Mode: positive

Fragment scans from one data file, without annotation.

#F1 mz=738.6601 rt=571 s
strong (>30%): 738.6600

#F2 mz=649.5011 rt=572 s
strong (>30%): 649.5013

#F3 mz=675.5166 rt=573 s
strong (>30%): 675.5167
weak (<5%): 75.0581

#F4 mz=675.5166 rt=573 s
strong (>30%): 675.5165

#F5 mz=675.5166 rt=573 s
strong (>30%): 675.5165
weak (<5%): 75.0580

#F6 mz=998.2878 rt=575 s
strong (>30%): 998.2879

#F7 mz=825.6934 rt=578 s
strong (>30%): 825.6937
medium (5-30%): 91.7447
weak (<5%): 571.4691

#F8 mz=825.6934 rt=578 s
strong (>30%): 825.6932
medium (5-30%): 91.7446

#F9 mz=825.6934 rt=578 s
strong (>30%): 825.6934
medium (5-30%): 91.7446

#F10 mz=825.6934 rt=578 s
strong (>30%): 825.6939
weak (<5%): 91.7447

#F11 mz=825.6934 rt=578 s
strong (>30%): 825.6936
medium (5-30%): 91.7446

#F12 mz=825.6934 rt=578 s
strong (>30%): 825.6937

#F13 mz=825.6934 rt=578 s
strong (>30%): 825.6937

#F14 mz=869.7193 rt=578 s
strong (>30%): 869.7198

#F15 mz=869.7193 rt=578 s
strong (>30%): 869.7173

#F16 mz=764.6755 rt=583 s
strong (>30%): 764.6757

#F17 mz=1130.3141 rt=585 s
strong (>30%): 355.0699 1130.3103
medium (5-30%): 149.0449 221.0844 225.0430 239.0950 281.0512 285.0098 299.0616 341.0175 356.0707 357.0681 359.0284 371.1012 429.0886 430.0893 431.0864 445.1199 1113.2828
weak (<5%): 222.0852 300.0623 503.1083

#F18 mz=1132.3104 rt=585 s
strong (>30%): 1132.3107

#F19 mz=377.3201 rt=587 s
strong (>30%): 377.3201

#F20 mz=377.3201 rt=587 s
strong (>30%): 377.3201
medium (5-30%): 69.0699

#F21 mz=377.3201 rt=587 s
strong (>30%): 377.3200
medium (5-30%): 69.0699

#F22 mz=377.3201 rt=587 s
strong (>30%): 377.3202
medium (5-30%): 69.0699

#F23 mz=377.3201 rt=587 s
strong (>30%): 377.3202

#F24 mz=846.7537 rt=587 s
strong (>30%): 846.7535

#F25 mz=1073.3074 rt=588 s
strong (>30%): 149.0450 225.0430 268.9779 285.0096 299.0619 355.0700 356.0709 371.1012 429.0886
medium (5-30%): 281.0512 283.0299 359.0280 430.0893

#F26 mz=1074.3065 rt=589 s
strong (>30%): 1074.3131

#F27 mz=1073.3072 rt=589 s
strong (>30%): 355.0697 1073.3196

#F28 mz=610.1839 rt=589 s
strong (>30%): 355.0698 610.1837

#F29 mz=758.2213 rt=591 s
strong (>30%): 91.0573 149.0450 225.0430 281.0512 299.0617 429.0887 503.1071
medium (5-30%): 114.0733 167.0555 221.0849 239.0957 266.9981 283.0305 285.0093 295.1029 324.9866 341.0175 344.9757 355.0698 359.0279 415.0366 758.2241

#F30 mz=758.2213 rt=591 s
strong (>30%): 149.0449 225.0429 281.0513 299.0618 429.0886 503.1082
medium (5-30%): 91.0573 114.0732 167.0555 221.0844 239.0949 265.0199 266.9991 283.0304 285.0098 324.9863 326.9658 341.0183 344.9757 355.0697 359.0284 415.0359
